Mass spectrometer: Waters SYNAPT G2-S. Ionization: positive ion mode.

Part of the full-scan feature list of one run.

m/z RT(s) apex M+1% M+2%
685.4652 528 1.5e4 - -
706.9739 528 9.9e3 102 -
799.5546 528 9.3e3 - -
674.4694 528 7.8e3 - -
141.9841 528 7.1e3 - -
780.5238 528 5.8e3 - -
365.1366 532 2.5e5 - -
638.4570 532 4.9e4 67 -
660.4703 532 4.8e4 65 -
565.4101 532 4.7e4 58 -
543.3973 532 4.4e4 - -
640.9346 532 2.1e4 77 -
662.9479 532 1.9e4 89 -
546.3756 532 1.4e4 - -
118.0660 532 8.7e3 - -
778.5398 532 6.1e3 - -
616.4445 535 6.2e4 - -
508.3844 535 5.2e4 37 15
834.6118 535 3.4e4 - -
711.5035 535 3.2e4 78 -
733.5169 535 2.9e4 64 -
521.3838 535 2.9e4 - -
618.9220 535 2.4e4 69 -
281.2478 535 2.2e4 - -
644.4564 535 2.1e4 - -
313.2355 535 2.0e4 - -
263.2376 535 1.9e4 - -
455.3123 535 1.4e4 - -
678.4351 535 1.2e4 55 -
713.9820 535 1.1e4 101 -
245.2271 535 9.8e3 - -
100.9574 535 8.9e3 - -
594.4309 541 4.9e4 - -
689.4900 541 4.6e4 66 -
277.2159 541 4.3e4 - -
790.5871 541 3.7e4 - -
317.2093 541 3.7e4 - -
600.4312 541 2.3e4 - -
269.2093 541 2.0e4 - -
499.3718 541 1.9e4 - -
597.4116 541 1.7e4 - -
691.9690 541 1.6e4 85 -
399.2512 541 1.4e4 - -
795.5380 541 9.3e3 - -
572.4163 544 4.3e4 - -
645.4637 544 3.9e4 35 -
667.4773 544 3.7e4 - -
401.3417 544 2.0e4 - -
622.4066 544 1.7e4 - -
522.3555 544 1.7e4 - -
762.5372 544 1.5e4 - -
648.4431 544 1.3e4 - -
255.2322 544 9.4e3 - -
478.3285 544 9.1e3 42 -
637.4454 544 6.2e3 - -
776.5711 549 9.1e4 - -
732.5457 549 7.8e4 39 -
718.5110 549 3.3e4 70 -
740.5238 549 2.0e4 - -
781.5262 549 1.6e4 - -
737.4988 549 1.4e4 - -
712.5863 549 1.2e4 - -
721.4858 549 9.5e3 - -
810.5279 549 9.4e3 - -
553.3844 549 9.4e3 - -
814.5596 549 9.3e3 - -
368.3890 549 6.6e3 - -
445.2881 553 5.8e4 30 -
788.5419 553 4.1e4 56 26
601.4379 553 3.5e4 - -
766.5270 553 3.3e4 45 -
696.4977 553 2.9e4 - -
649.4465 553 2.0e4 37 -
699.4786 553 1.3e4 - -
792.5625 553 1.1e4 - -
577.3742 553 9.0e3 - -
609.4107 553 7.8e3 - -
492.3803 553 7.5e3 - -
768.5517 553 6.5e3 - -
397.3095 553 6.4e3 - -
590.4253 558 3.9e5 - -
678.4760 558 1.2e5 41 -
722.5012 558 2.8e4 56 -
652.4703 558 2.8e4 - -
747.5285 558 2.4e4 - -
579.3999 558 1.9e4 - -
705.4832 558 1.8e4 - -
683.4724 558 1.6e4 - -
498.3976 558 1.5e4 - -
769.5440 558 1.3e4 - -
661.4533 558 1.1e4 - -
676.9604 558 1.1e4 - -
750.5057 558 1.1e4 - -
444.3833 558 1.0e4 - -
599.4264 558 7.2e3 - -
734.5674 558 6.9e3 - -
387.2870 558 6.1e3 - -
149.1331 558 5.7e3 - -
557.4124 562 2.0e4 - -
541.4203 562 1.7e4 - -
711.4821 562 1.2e4 - -
762.5926 562 1.1e4 - -
265.2530 562 1.1e4 - -
728.4973 562 1.1e4 - -
712.4860 562 1.0e4 - -
415.3208 562 9.3e3 - -
247.2428 562 8.7e3 - -
793.5276 562 7.3e3 - -
701.5564 562 7.0e3 - -
118.0657 562 6.2e3 - -
722.5059 562 6.2e3 - -
782.5682 566 7.2e5 46 -
786.5991 566 1.4e5 47 28
622.4701 566 1.1e5 47 19
282.2793 566 5.4e4 - -
646.4521 566 2.3e4 - -
602.4276 566 2.0e4 - -
668.4663 566 1.7e4 - -
690.4730 566 1.3e4 54 -
776.5496 566 1.3e4 - -
756.5524 566 1.1e4 - -
705.6257 566 1.1e4 - -
744.5523 566 1.1e4 52 -
729.6276 566 1.0e4 - -
625.4423 566 1.0e4 - -
649.4378 566 9.7e3 - -
798.5653 566 8.2e3 - -
794.5328 566 8.0e3 - -
704.4738 566 7.5e3 - -
583.4322 566 6.6e3 - -
808.5831 571 1.0e5 47 21
698.6067 571 4.8e4 53 -
283.2636 571 4.0e4 19 -
297.2407 571 3.7e4 - -
514.3754 571 2.8e4 - -
680.5962 571 2.8e4 49 -
558.4028 571 2.5e4 - -
772.5433 571 2.3e4 40 -
305.2456 571 2.3e4 - -
497.3945 571 2.0e4 - -
662.4516 571 2.0e4 - -
706.4711 571 1.8e4 - -
617.4121 571 1.8e4 63 -
586.4314 571 1.7e4 - -
765.5235 571 1.6e4 - -
521.3564 571 1.4e4 - -
684.4712 571 1.4e4 - -
605.4032 571 1.2e4 - -
738.5059 571 9.7e3 - -
782.5231 571 9.4e3 - -
791.5373 571 9.0e3 - -
822.5598 571 7.7e3 - -
786.5301 571 7.5e3 - -
838.5596 571 7.1e3 - -
647.4138 571 6.7e3 - -
633.3942 571 6.3e3 - -
623.4260 571 5.9e3 - -
700.4515 571 5.5e3 - -
369.3516 575 3.3e5 27 4
664.5172 575 1.4e5 52 25
367.3361 575 9.4e4 28 -
512.4151 575 9.3e4 - -
804.5499 575 9.1e4 53 -
790.5871 575 5.3e4 - -
688.6013 575 4.6e4 53 -
806.5624 575 4.3e4 - -
281.0517 575 4.1e4 - -
746.5611 575 3.7e4 42 -
664.6015 575 3.4e4 - -
712.6012 575 3.4e4 58 -
647.5750 575 3.2e4 49 -
671.5747 575 3.1e4 51 -
714.6156 575 2.6e4 53 27
813.6832 575 2.4e4 60 -
795.5424 575 1.9e4 81 42
830.5644 575 1.9e4 63 53
740.6185 575 1.6e4 - -
839.5667 575 1.5e4 60 48
815.6969 575 1.4e4 49 -
787.6665 575 1.4e4 63 -
747.5137 575 1.3e4 - -
395.3672 575 1.3e4 - -
468.3885 575 1.3e4 - -
686.5856 575 1.3e4 - -
715.4770 575 1.3e4 - -
621.3972 575 1.2e4 - -
597.4507 575 1.1e4 - -
760.5153 575 1.1e4 - -
733.5040 575 1.1e4 - -
720.4879 575 9.9e3 - -
714.4788 575 9.8e3 - -
824.5689 575 9.8e3 - -
727.4842 575 9.5e3 - -
667.4566 575 9.0e3 - -
789.5192 575 8.9e3 - -
303.2316 575 8.6e3 - -
695.5743 575 8.6e3 - -
691.4562 575 8.6e3 - -
769.5197 575 8.4e3 - -
813.5445 575 8.4e3 - -
